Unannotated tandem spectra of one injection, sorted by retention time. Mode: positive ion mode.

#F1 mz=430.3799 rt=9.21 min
81.0680 ... 9
121.0630 ... 10
135.0793 ... 10
135.1178 ... 7
137.0951 ... 6
164.0811 ... 13
165.0910 ... 100
166.0911 ... 8
177.0908 ... 12
201.1286 ... 7
205.1234 ... 7
206.1308 ... 6
289.2196 ... 9
430.3818 ... 67

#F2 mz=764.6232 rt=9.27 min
109.1021 ... 3
199.1676 ... 19
200.1739 ... 5
227.2002 ... 99
228.2029 ... 12
255.2320 ... 42
256.2346 ... 13
265.2523 ... 10
283.2625 ... 100
284.2651 ... 21
309.2811 ... 7
311.2930 ... 24
312.2957 ... 4
764.6216 ... 84

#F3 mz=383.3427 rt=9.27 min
97.0665 ... 2
146.0932 ... 3
172.0995 ... 6
173.1044 ... 4
184.1054 ... 3
185.1076 ... 10
186.1168 ... 12
187.1238 ... 65
188.1282 ... 5
199.1230 ... 8
200.1290 ... 3
201.1346 ... 3
213.1406 ... 5
383.3429 ... 100

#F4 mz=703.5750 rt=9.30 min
227.2010 ... 95
228.2052 ... 13
255.2329 ... 72
256.2373 ... 9
283.2640 ... 100
284.2679 ... 16

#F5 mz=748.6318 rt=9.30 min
199.1695 ... 5
227.2013 ... 73
228.2050 ... 9
255.2320 ... 34
256.2372 ... 12
257.2407 ... 2
283.2650 ... 58
284.2684 ... 10
285.2650 ... 2
311.2942 ... 6
748.6328 ... 100

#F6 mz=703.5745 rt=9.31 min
199.1708 ... 4
227.2015 ... 100
228.2051 ... 15
255.2324 ... 54
256.2361 ... 8
283.2641 ... 95
284.2678 ... 18
311.2935 ... 6

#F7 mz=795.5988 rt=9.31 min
99.0783 ... 2
117.0899 ... 3
227.2002 ... 11
228.2045 ... 2
255.2345 ... 4
256.2410 ... 2
283.2646 ... 10
284.2671 ... 3
309.2835 ... 2
311.2976 ... 2
792.6594 ... 12
793.4820 ... 2
793.6687 ... 4
795.5994 ... 100

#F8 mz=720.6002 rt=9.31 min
81.0703 ... 3
199.1672 ... 5
200.1772 ... 2
227.2006 ... 80
228.2069 ... 14
255.2342 ... 42
256.2352 ... 9
283.1822 ... 3
283.2651 ... 100
284.2661 ... 18
311.2997 ... 10
441.3728 ... 3
469.3120 ... 5
720.6030 ... 27

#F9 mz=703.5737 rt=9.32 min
199.1685 ... 9
227.2009 ... 100
228.2038 ... 16
255.2331 ... 50
256.2362 ... 9
283.2637 ... 100
284.2679 ... 20
285.2693 ... 2
311.2967 ... 9

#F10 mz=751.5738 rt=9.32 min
95.0847 ... 1
199.1705 ... 2
227.2016 ... 8
228.2060 ... 3
255.2311 ... 5
256.2338 ... 2
283.2641 ... 9
284.2672 ... 5
309.2838 ... 1
551.4008 ... 1
748.5322 ... 1
748.6316 ... 14
749.6365 ... 11
751.5715 ... 100

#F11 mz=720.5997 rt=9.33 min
149.1348 ... 3
199.1699 ... 11
227.2018 ... 76
228.2042 ... 26
255.2337 ... 40
283.2653 ... 100
284.2640 ... 5
311.2931 ... 11
312.2992 ... 7
359.2917 ... 4
525.3882 ... 9
656.7615 ... 4
718.4639 ... 3
720.6023 ... 27

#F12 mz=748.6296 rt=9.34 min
109.1006 ... 4
119.0850 ... 4
199.1705 ... 14
227.2022 ... 100
228.2034 ... 11
255.2344 ... 30
256.2385 ... 14
283.2668 ... 64
284.2693 ... 14
309.2780 ... 40
310.2845 ... 14
311.3094 ... 4
746.6074 ... 11
748.6278 ... 41

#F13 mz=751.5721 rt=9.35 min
117.0920 ... 1
175.1356 ... 1
227.2001 ... 3
228.2012 ... 2
255.2301 ... 3
256.2345 ... 1
283.2640 ... 3
284.2635 ... 1
310.2904 ... 1
748.5053 ... 1
748.6322 ... 6
749.5208 ... 1
749.6315 ... 1
751.5727 ... 100

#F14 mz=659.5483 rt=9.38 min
227.2009 ... 100
228.2052 ... 16
255.2317 ... 68
256.2372 ... 10
283.2636 ... 89
284.2670 ... 17
657.3690 ... 2

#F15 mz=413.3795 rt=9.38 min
85.1025 ... 11
97.0626 ... 29
107.0874 ... 15
109.0637 ... 44
111.0678 ... 9
133.1035 ... 9
147.1185 ... 7
149.1309 ... 8
187.1527 ... 7
188.1490 ... 6
305.3223 ... 7
343.3424 ... 8
395.3769 ... 17
413.3784 ... 100

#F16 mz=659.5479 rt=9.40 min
199.1690 ... 7
227.2008 ... 100
228.2074 ... 14
255.2319 ... 51
256.2381 ... 5
257.2408 ... 3
283.2642 ... 98
284.2661 ... 10
303.2843 ... 3
311.2989 ... 4
312.3013 ... 2
656.5610 ... 2
657.3981 ... 3

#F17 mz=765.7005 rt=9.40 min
81.0673 ... 6
83.0831 ... 13
125.0946 ... 7
135.1168 ... 11
167.0702 ... 6
167.1443 ... 8
213.1877 ... 12
265.2543 ... 81
266.2568 ... 48
283.2632 ... 100
284.2670 ... 14
447.4355 ... 12
466.4310 ... 8
763.5199 ... 9

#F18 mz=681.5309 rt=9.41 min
114.9349 ... 3
197.1285 ... 2
227.2014 ... 30
228.2048 ... 3
295.2159 ... 3
295.2737 ... 2
309.2804 ... 17
311.2961 ... 11
395.3401 ... 3
664.6265 ... 3
678.5927 ... 3
679.5583 ... 3
679.6536 ... 3
681.5294 ... 100

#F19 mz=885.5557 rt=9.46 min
419.2243 ... 11
431.1839 ... 11
432.1958 ... 14
446.2115 ... 15
447.2242 ... 18
474.2032 ... 16
475.2089 ... 24
519.2464 ... 18
547.2334 ... 68
548.2363 ... 14
606.2487 ... 18
607.2575 ... 54
608.2604 ... 16
885.5563 ... 100

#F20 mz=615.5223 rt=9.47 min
81.0681 ... 3
85.0983 ... 7
199.1671 ... 9
199.2130 ... 4
227.2010 ... 100
228.2033 ... 33
255.2310 ... 63
256.2332 ... 12
283.2231 ... 4
283.2627 ... 92
284.2641 ... 19
445.2814 ... 4
538.5189 ... 3
613.3490 ... 6

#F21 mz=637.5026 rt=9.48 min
117.0857 ... 2
133.1011 ... 2
163.1457 ... 2
178.1702 ... 2
199.1204 ... 2
227.1998 ... 10
267.2807 ... 2
309.2804 ... 3
311.2909 ... 5
380.3348 ... 2
591.5721 ... 2
619.5399 ... 2
634.5468 ... 2
637.5046 ... 100

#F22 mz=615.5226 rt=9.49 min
97.0999 ... 4
135.0798 ... 3
199.1721 ... 4
227.2016 ... 100
228.2026 ... 10
255.2347 ... 29
261.2372 ... 4
274.2415 ... 4
279.2284 ... 4
283.2647 ... 90
284.2670 ... 16
311.2849 ... 7
313.3034 ... 3
613.3483 ... 4

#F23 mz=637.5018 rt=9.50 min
157.0895 ... 3
199.1191 ... 3
227.2020 ... 13
301.2634 ... 3
309.2769 ... 8
311.2937 ... 12
400.3268 ... 3
437.3376 ... 1
538.4720 ... 2
633.6144 ... 2
634.4835 ... 3
635.3877 ... 3
635.6091 ... 2
637.5003 ... 100

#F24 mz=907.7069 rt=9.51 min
117.0932 ... 4
123.1081 ... 3
218.0529 ... 3
227.2013 ... 100
228.2041 ... 18
255.2306 ... 91
256.2341 ... 6
283.2630 ... 68
284.2656 ... 11
299.2555 ... 3
311.2947 ... 99
312.3036 ... 11
360.2853 ... 3
443.3704 ... 3

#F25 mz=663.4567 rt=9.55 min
147.1147 ... 8
251.0474 ... 17
327.0788 ... 45
383.1413 ... 44
384.1541 ... 8
439.2021 ... 74
440.2164 ... 25
495.2631 ... 67
496.2570 ... 8
551.3328 ... 18
552.3375 ... 8
607.3909 ... 76
608.3981 ... 30
663.4547 ... 100

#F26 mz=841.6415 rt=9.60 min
227.1978 ... 1
228.2030 ... 1
255.2297 ... 1
256.2333 ... 1
283.2676 ... 1
284.2689 ... 1
311.3014 ... 1
312.2961 ... 1
837.6936 ... 1
838.6861 ... 1
839.6492 ... 1
841.6389 ... 100

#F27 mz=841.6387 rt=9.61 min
227.2005 ... 1
255.2281 ... 1
256.2344 ... 1
283.2655 ... 1
284.2627 ... 1
311.2973 ... 1
312.2963 ... 1
837.6818 ... 1
838.6828 ... 1
841.6395 ... 100

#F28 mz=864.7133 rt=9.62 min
100.0809 ... 3
255.2340 ... 14
256.2298 ... 5
283.2658 ... 24
309.2826 ... 7
311.2955 ... 20
313.3012 ... 6
431.1772 ... 5
459.2374 ... 4
519.2488 ... 4
533.2546 ... 3
593.3069 ... 3
862.7051 ... 6
864.7113 ... 100

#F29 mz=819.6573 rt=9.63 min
227.1999 ... 96
228.2013 ... 32
255.2328 ... 62
256.2353 ... 4
275.2115 ... 4
283.2628 ... 70
284.2746 ... 8
309.2809 ... 4
311.1502 ... 4
311.2934 ... 100
312.2995 ... 19
443.3753 ... 4
444.3886 ... 3
817.5587 ... 4

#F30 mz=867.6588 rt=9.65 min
255.2308 ... 3
459.2188 ... 4
460.2233 ... 5
461.2287 ... 4
505.2262 ... 4
533.2574 ... 14
534.2513 ... 4
592.2678 ... 7
593.2747 ... 14
594.2855 ... 6
863.6961 ... 4
864.7177 ... 39
865.7145 ... 20
867.6531 ... 100

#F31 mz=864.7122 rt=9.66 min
227.2002 ... 20
255.2301 ... 75
283.2653 ... 21
309.2782 ... 57
311.2977 ... 38
432.2311 ... 14
434.2460 ... 15
445.1992 ... 18
460.2295 ... 30
461.2323 ... 29
533.2533 ... 40
593.2722 ... 23
862.6995 ... 23
864.7140 ... 100

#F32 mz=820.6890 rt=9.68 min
87.0443 ... 2
221.1498 ... 3
227.2020 ... 11
228.2079 ... 3
255.2327 ... 31
283.2631 ... 21
284.2645 ... 4
311.2999 ... 16
312.2969 ... 4
313.2987 ... 3
349.1859 ... 3
359.2685 ... 3
449.4346 ... 5
820.6892 ... 100

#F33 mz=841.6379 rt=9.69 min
157.1196 ... 1
211.1574 ... 2
238.0324 ... 1
243.9062 ... 2
255.2336 ... 4
283.2736 ... 2
311.2974 ... 3
312.3003 ... 6
395.8138 ... 2
617.9857 ... 2
706.3312 ... 2
837.7066 ... 3
839.6430 ... 2
841.6388 ... 100

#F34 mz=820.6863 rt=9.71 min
199.1727 ... 4
227.1995 ... 16
255.2307 ... 32
283.2665 ... 15
284.2589 ... 6
309.2823 ... 16
311.2990 ... 23
312.6856 ... 3
538.9327 ... 3
548.5414 ... 5
809.5712 ... 3
816.5091 ... 4
818.6763 ... 12
820.6888 ... 100

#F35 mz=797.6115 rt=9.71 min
227.2003 ... 2
228.2020 ... 2
249.1843 ... 1
255.2314 ... 2
256.2355 ... 1
309.2733 ... 1
311.2948 ... 2
312.2967 ... 1
513.3275 ... 1
532.3687 ... 1
597.4391 ... 1
793.6649 ... 1
796.0358 ... 1
797.6124 ... 100

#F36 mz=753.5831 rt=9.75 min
95.0835 ... 1
98.9830 ... 1
159.1456 ... 1
255.2141 ... 1
525.3669 ... 1
680.6949 ... 1
694.5851 ... 1
703.0797 ... 1
751.6151 ... 1
753.5864 ... 100

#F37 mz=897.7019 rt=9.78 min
194.9519 ... 1
209.1068 ... 1
283.2632 ... 4
284.0941 ... 1
311.2915 ... 4
312.2905 ... 1
358.1968 ... 1
641.4572 ... 2
642.4688 ... 1
658.0135 ... 1
845.5393 ... 1
893.7422 ... 2
894.7490 ... 1
897.6998 ... 100

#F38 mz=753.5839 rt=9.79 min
251.2278 ... 1
255.2109 ... 2
255.2333 ... 1
256.1486 ... 1
257.2288 ... 1
271.2392 ... 1
283.2586 ... 1
311.3025 ... 2
390.0611 ... 1
470.3200 ... 1
506.4830 ... 1
557.4177 ... 1
694.6002 ... 2
753.5871 ... 100

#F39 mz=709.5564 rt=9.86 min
81.0681 ... 1
135.1154 ... 1
283.2587 ... 1
377.6829 ... 1
425.3035 ... 1
707.4451 ... 1
707.9301 ... 1
709.5575 ... 100

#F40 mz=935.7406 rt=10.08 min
255.2328 ... 7
283.2630 ... 100
284.2673 ... 21
285.2688 ... 2
311.2943 ... 10

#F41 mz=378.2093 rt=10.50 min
151.9925 ... 15
155.0182 ... 13
159.9700 ... 25
255.0638 ... 13
281.0863 ... 20
327.8329 ... 13
334.1616 ... 12
335.1687 ... 56
337.1793 ... 29
353.1720 ... 21
354.2000 ... 14
354.7927 ... 12
355.1903 ... 100
356.1943 ... 45

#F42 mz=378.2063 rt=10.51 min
131.9738 ... 10
152.9970 ... 11
165.0284 ... 11
201.1536 ... 11
225.0516 ... 11
227.1966 ... 20
269.0768 ... 15
302.8191 ... 10
333.1584 ... 15
335.1674 ... 42
353.1847 ... 19
355.1947 ... 100
356.1981 ... 39
357.1965 ... 23

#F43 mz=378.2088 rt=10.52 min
113.9690 ... 15
138.9849 ... 19
140.9979 ... 13
281.1040 ... 13
288.8734 ... 14
333.1631 ... 17
335.1663 ... 44
336.1821 ... 12
337.1761 ... 12
351.1820 ... 14
353.1810 ... 23
355.1903 ... 100
356.1932 ... 43
357.2122 ... 13

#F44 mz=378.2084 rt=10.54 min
114.9347 ... 13
165.0012 ... 15
193.0696 ... 14
206.0067 ... 15
262.8155 ... 14
333.1605 ... 30
335.1640 ... 48
336.1666 ... 40
337.1808 ... 25
353.1844 ... 49
354.1985 ... 18
355.1941 ... 100
356.1893 ... 37
357.1973 ... 25

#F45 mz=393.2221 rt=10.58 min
149.0221 ... 30
164.8681 ... 21
170.0008 ... 21
280.8659 ... 17
325.1478 ... 46
327.1595 ... 24
329.1748 ... 27
343.8265 ... 21
345.1910 ... 25
347.1916 ... 100
348.1884 ... 38
365.1992 ... 24
366.2029 ... 18
388.9395 ... 22

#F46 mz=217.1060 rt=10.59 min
81.0697 ... 7
113.9630 ... 13
129.9750 ... 6
131.9755 ... 23
140.9849 ... 7
141.9559 ... 15
147.9694 ... 8
154.9653 ... 12
154.9970 ... 8
155.9738 ... 7
161.9606 ... 9
175.9717 ... 7
211.8909 ... 11
217.1050 ... 100

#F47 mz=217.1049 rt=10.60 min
110.9494 ... 7
113.9655 ... 9
114.9746 ... 10
133.9300 ... 10
149.9954 ... 11
158.0446 ... 15
161.9672 ... 7
177.8600 ... 8
193.9816 ... 11
198.9633 ... 10
203.9616 ... 8
207.8747 ... 7
211.2059 ... 10
217.1040 ... 100

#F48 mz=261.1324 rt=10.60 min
91.0538 ... 13
123.1204 ... 14
157.8958 ... 10
161.8962 ... 16
177.9734 ... 13
197.8869 ... 14
213.0054 ... 15
223.0427 ... 13
226.8964 ... 14
229.0188 ... 17
240.1217 ... 17
255.9835 ... 9
258.9441 ... 13
261.1287 ... 100

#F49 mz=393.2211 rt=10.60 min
148.9916 ... 21
149.0263 ... 34
151.9903 ... 20
205.9900 ... 19
206.9053 ... 19
307.1339 ... 29
325.1463 ... 21
327.1625 ... 51
329.1812 ... 100
336.1682 ... 19
345.1878 ... 33
346.1913 ... 25
347.1922 ... 39
365.2016 ... 35

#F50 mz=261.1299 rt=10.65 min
83.0863 ... 10
125.9734 ... 12
132.9568 ... 15
171.9875 ... 11
189.9936 ... 11
206.9139 ... 18
215.9291 ... 13
219.9297 ... 11
223.8508 ... 13
233.9238 ... 11
249.9107 ... 13
255.9199 ... 19
259.1216 ... 14
261.1302 ... 100

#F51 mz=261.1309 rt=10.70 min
118.9426 ... 11
132.9681 ... 18
139.9958 ... 17
163.0047 ... 16
173.0107 ... 20
174.9875 ... 17
189.0419 ... 17
191.9820 ... 16
199.0730 ... 14
237.9099 ... 12
237.9478 ... 21
244.1671 ... 13
247.8349 ... 13
261.1314 ... 100

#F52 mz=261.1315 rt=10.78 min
117.0072 ... 11
146.0737 ... 9
153.9363 ... 8
192.9951 ... 9
196.9191 ... 9
206.9909 ... 13
217.9098 ... 9
222.9065 ... 11
237.0659 ... 8
238.9449 ... 16
242.2323 ... 8
244.9344 ... 10
250.9051 ... 8
261.1312 ... 100

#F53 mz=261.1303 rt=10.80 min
89.9632 ... 10
114.8772 ... 14
193.9155 ... 8
197.9159 ... 13
198.1834 ... 11
203.8432 ... 15
209.0028 ... 13
214.9295 ... 14
216.0069 ... 9
225.8635 ... 9
228.8904 ... 10
254.8845 ... 11
255.9151 ... 14
261.1299 ... 100

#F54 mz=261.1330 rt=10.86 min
74.9481 ... 60
133.9892 ... 60
145.0260 ... 48
146.9706 ... 56
183.9854 ... 55
186.9348 ... 52
217.9263 ... 58
218.9918 ... 100
224.8632 ... 64
233.8747 ... 53
237.9602 ... 74
238.9583 ... 52
248.9134 ... 53
255.9218 ... 69

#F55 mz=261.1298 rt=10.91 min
84.9555 ... 13
159.9732 ... 13
170.9362 ... 11
178.9493 ... 11
179.8978 ... 9
183.9352 ... 8
199.1774 ... 13
213.9333 ... 11
217.9795 ... 12
236.9557 ... 10
237.9490 ... 8
244.1694 ... 9
254.9623 ... 16
261.1314 ... 100

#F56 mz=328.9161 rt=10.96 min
172.8727 ... 13
180.8885 ... 19
202.8729 ... 15
208.8822 ... 47
224.8965 ... 26
226.8912 ... 64
244.8659 ... 18
254.8953 ... 14
264.8713 ... 35
280.8864 ... 57
281.9203 ... 16
282.8841 ... 100
285.8721 ... 13
286.2817 ... 14

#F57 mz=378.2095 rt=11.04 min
126.9506 ... 8
187.0040 ... 8
227.1966 ... 15
325.9509 ... 8
331.1460 ... 10
333.1737 ... 21
334.1740 ... 8
335.1644 ... 37
337.1843 ... 12
338.1914 ... 9
353.1747 ... 22
354.1859 ... 9
355.1945 ... 100
356.1927 ... 48

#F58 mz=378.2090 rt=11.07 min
138.9827 ... 13
141.0013 ... 10
144.9928 ... 11
227.0482 ... 10
327.9001 ... 11
333.1604 ... 15
335.1656 ... 42
336.1897 ... 11
337.1830 ... 21
338.1898 ... 15
351.3400 ... 12
353.1863 ... 24
355.1915 ... 100
356.1964 ... 25

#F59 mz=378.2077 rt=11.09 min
134.9870 ... 12
188.9791 ... 11
319.1465 ... 15
333.1660 ... 18
335.1661 ... 62
336.1804 ... 21
337.1835 ... 22
337.3395 ... 16
353.1744 ... 21
354.1862 ... 11
355.1927 ... 100
356.1932 ... 39
357.2021 ... 11
375.2271 ... 17

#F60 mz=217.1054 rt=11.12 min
95.0853 ... 8
97.1017 ... 10
114.9866 ... 10
129.9729 ... 8
157.1766 ... 11
157.8597 ... 11
158.9984 ... 7
166.0941 ... 9
177.0084 ... 12
178.8574 ... 8
194.9439 ... 9
195.0031 ... 12
202.1209 ... 8
217.1037 ... 100

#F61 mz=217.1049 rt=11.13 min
113.9604 ... 13
120.0298 ... 13
133.9305 ... 15
142.9702 ... 16
149.0319 ... 11
151.9353 ... 14
157.9648 ... 14
169.9440 ... 14
188.9260 ... 11
195.9677 ... 15
198.8980 ... 20
204.9846 ... 14
207.9417 ... 16
217.1060 ... 100

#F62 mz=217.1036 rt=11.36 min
97.0988 ... 9
113.9632 ... 9
149.9861 ... 7
154.9939 ... 11
166.9461 ... 6
174.9527 ... 4
192.9514 ... 11
193.9815 ... 5
202.1053 ... 7
217.1023 ... 100

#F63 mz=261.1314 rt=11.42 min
129.9702 ... 10
171.1165 ... 10
184.9517 ... 11
224.1271 ... 11
248.8954 ... 8
259.0842 ... 10
261.1331 ... 100

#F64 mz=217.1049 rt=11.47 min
95.0109 ... 11
133.9303 ... 5
151.9351 ... 17
182.0834 ... 6
193.9384 ... 6
208.1195 ... 7
217.1025 ... 100

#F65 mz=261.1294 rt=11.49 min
129.0552 ... 15
145.0382 ... 11
152.0681 ... 8
158.9080 ... 7
165.9943 ... 9
197.0396 ... 6
226.8837 ... 7
249.8979 ... 9
259.0310 ... 4
261.1296 ... 100

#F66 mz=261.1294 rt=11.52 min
82.9368 ... 11
91.0538 ... 11
123.1150 ... 7
187.1056 ... 7
214.9266 ... 11
233.1189 ... 8
248.0848 ... 7
258.7423 ... 4
259.2358 ... 14
261.1302 ... 100

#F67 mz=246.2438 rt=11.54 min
86.1035 ... 7
106.0866 ... 8
124.0872 ... 8
124.1232 ... 14
126.9702 ... 11
131.9556 ... 12
176.9663 ... 6
199.0633 ... 8
206.1498 ... 6
246.2418 ... 100

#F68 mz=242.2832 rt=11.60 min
85.0969 ... 7
86.1034 ... 6
123.1161 ... 4
127.1479 ... 9
149.1400 ... 14
153.0794 ... 7
170.0816 ... 6
171.1171 ... 8
174.0319 ... 5
203.8758 ... 5
226.9037 ... 9
242.2845 ... 100

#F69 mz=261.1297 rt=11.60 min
174.0798 ... 8
213.8757 ... 9
233.9117 ... 12
261.1313 ... 100

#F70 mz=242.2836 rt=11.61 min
111.0766 ... 10
128.0619 ... 9
171.1247 ... 10
181.0849 ... 7
190.8468 ... 9
208.8803 ... 13
223.1712 ... 13
225.0699 ... 8
242.2858 ... 100

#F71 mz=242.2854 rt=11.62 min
86.0986 ... 9
111.1144 ... 10
111.9695 ... 10
118.9423 ... 6
149.1221 ... 11
156.9806 ... 12
171.0938 ... 12
201.9359 ... 5
211.1150 ... 6
231.8973 ... 7
238.8687 ... 7
238.9032 ... 8
242.2830 ... 100

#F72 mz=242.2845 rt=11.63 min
95.0862 ... 14
99.1164 ... 7
114.0969 ... 8
181.0985 ... 21
197.1283 ... 11
200.2090 ... 16
236.8746 ... 11
242.2850 ... 100

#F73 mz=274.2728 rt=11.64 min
81.0683 ... 5
84.0804 ... 3
90.0499 ... 4
95.0873 ... 12
106.0827 ... 3
145.1046 ... 6
190.8709 ... 5
230.2427 ... 11
234.2280 ... 5
248.0596 ... 5
249.8705 ... 3
256.2636 ... 6
256.8909 ... 5
274.2743 ... 100

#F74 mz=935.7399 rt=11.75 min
255.2310 ... 9
256.2373 ... 2
283.2629 ... 100
284.2663 ... 18
285.2624 ... 2
311.2936 ... 12
312.3029 ... 2

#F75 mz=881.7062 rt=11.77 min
219.1099 ... 1
227.2048 ... 2
311.2972 ... 13
312.2969 ... 14
313.2997 ... 2
355.1917 ... 1
544.7662 ... 1
582.3602 ... 1
597.4362 ... 2
650.3204 ... 1
877.7634 ... 6
878.7624 ... 2
879.6892 ... 1
881.7070 ... 100

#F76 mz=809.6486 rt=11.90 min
131.0839 ... 2
157.1017 ... 2
175.1333 ... 2
184.0724 ... 3
283.2591 ... 4
284.2687 ... 4
311.2967 ... 5
312.2943 ... 3
417.4231 ... 2
553.3921 ... 2
805.7010 ... 2
806.6766 ... 2
806.7167 ... 2
809.6488 ... 100

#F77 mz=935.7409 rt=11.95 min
255.2308 ... 12
283.2629 ... 100
284.2666 ... 16
285.2682 ... 2
311.2938 ... 12
312.2985 ... 3
415.3423 ... 2

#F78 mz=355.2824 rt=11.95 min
85.0826 ... 6
97.0999 ... 6
113.9636 ... 10
136.0892 ... 9
172.1103 ... 6
177.1629 ... 8
184.0757 ... 7
201.0134 ... 7
224.1935 ... 8
319.2982 ... 7
321.2863 ... 10
325.8262 ... 7
331.3124 ... 12
355.2852 ... 100

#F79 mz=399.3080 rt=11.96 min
95.0851 ... 11
115.9690 ... 14
149.1344 ... 10
161.0429 ... 7
163.1305 ... 11
163.1489 ... 9
177.1692 ... 10
179.1812 ... 10
311.3086 ... 11
317.0490 ... 10
337.2018 ... 17
341.2372 ... 6
357.1439 ... 8
399.3047 ... 100

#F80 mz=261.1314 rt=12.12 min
179.1058 ... 9
200.9950 ... 6
205.1003 ... 6
228.8960 ... 6
247.1075 ... 7
259.1142 ... 4
261.1306 ... 100

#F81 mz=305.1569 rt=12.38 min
85.0992 ... 7
98.9821 ... 12
113.0585 ... 7
121.0963 ... 10
160.9094 ... 8
163.1151 ... 10
217.9978 ... 9
244.1706 ... 8
264.9318 ... 10
280.9739 ... 6
281.9166 ... 8
303.1410 ... 31
303.2356 ... 14
305.1603 ... 100

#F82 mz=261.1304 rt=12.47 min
157.1281 ... 12
165.8700 ... 11
168.9230 ... 14
203.8943 ... 9
208.8779 ... 13
209.8891 ... 7
210.8977 ... 26
223.1324 ... 17
226.9012 ... 10
228.8887 ... 8
233.9114 ... 10
239.0754 ... 7
259.2826 ... 8
261.1318 ... 100

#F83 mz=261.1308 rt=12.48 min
210.9375 ... 10
226.8956 ... 17
261.1307 ... 100

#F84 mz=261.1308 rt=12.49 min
195.9854 ... 5
198.1815 ... 10
199.1720 ... 5
215.1130 ... 5
218.8647 ... 14
226.9153 ... 8
233.1538 ... 11
249.9152 ... 5
261.1307 ... 100

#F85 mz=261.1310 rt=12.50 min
84.0789 ... 11
95.0486 ... 9
113.9639 ... 11
118.9407 ... 8
125.9625 ... 10
181.0958 ... 9
227.8947 ... 9
236.8951 ... 13
249.9100 ... 11
259.1112 ... 25
261.1297 ... 100

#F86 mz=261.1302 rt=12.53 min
84.9606 ... 7
144.9717 ... 11
173.9421 ... 15
203.0718 ... 10
213.9714 ... 8
226.8848 ... 4
231.8956 ... 11
249.9047 ... 6
259.1140 ... 14
261.1299 ... 100

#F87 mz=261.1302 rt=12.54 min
133.9259 ... 9
210.9010 ... 13
213.8900 ... 13
227.8862 ... 9
243.8858 ... 8
249.8988 ... 7
250.9064 ... 14
261.1296 ... 100

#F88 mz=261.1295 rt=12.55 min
142.9495 ... 9
155.1434 ... 12
164.9022 ... 6
212.1266 ... 17
227.8876 ... 9
232.9080 ... 9
236.8770 ... 10
261.1303 ... 100

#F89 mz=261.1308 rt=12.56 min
185.8679 ... 9
219.8711 ... 9
231.8950 ... 13
238.9453 ... 13
249.9102 ... 9
261.1272 ... 100

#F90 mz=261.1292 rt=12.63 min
115.9633 ... 59
169.0165 ... 68
170.9951 ... 68
172.1114 ... 68
194.0084 ... 66
200.8655 ... 93
214.9344 ... 61
220.1385 ... 77
226.8956 ... 59
227.8970 ... 100
239.9600 ... 80
241.1704 ... 55
254.8905 ... 84

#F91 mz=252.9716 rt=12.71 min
97.0290 ... 13
115.9646 ... 59
116.9741 ... 10
133.9749 ... 40
142.9944 ... 12
167.0069 ... 14
193.2287 ... 10
210.9904 ... 15
222.1650 ... 15
226.0373 ... 15
226.9151 ... 11
232.1413 ... 12
247.9669 ... 100
248.9029 ... 11

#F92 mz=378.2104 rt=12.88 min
91.9545 ... 11
268.1000 ... 11
307.1119 ... 13
314.8590 ... 13
317.9233 ... 11
329.8228 ... 12
331.2169 ... 10
331.8774 ... 10
335.1671 ... 29
336.1776 ... 16
342.3760 ... 12
354.1825 ... 14
355.1956 ... 100
356.1946 ... 25

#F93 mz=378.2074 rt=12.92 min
217.0378 ... 19
220.0557 ... 18
227.2019 ... 26
283.1103 ... 21
314.8566 ... 15
331.2176 ... 20
333.1516 ... 32
335.1678 ... 37
337.1768 ... 16
352.9100 ... 19
353.1840 ... 24
355.1888 ... 100
356.1971 ... 56
357.1903 ... 19

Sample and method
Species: Homo sapiens
Instrument: maXis
Study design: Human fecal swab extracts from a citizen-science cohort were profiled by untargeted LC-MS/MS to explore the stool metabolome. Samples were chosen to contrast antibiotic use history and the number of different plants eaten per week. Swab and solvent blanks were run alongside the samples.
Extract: 90% ethanol
Material: feces (swab extract)
Dataset: AMG 500 09202016
MassIVE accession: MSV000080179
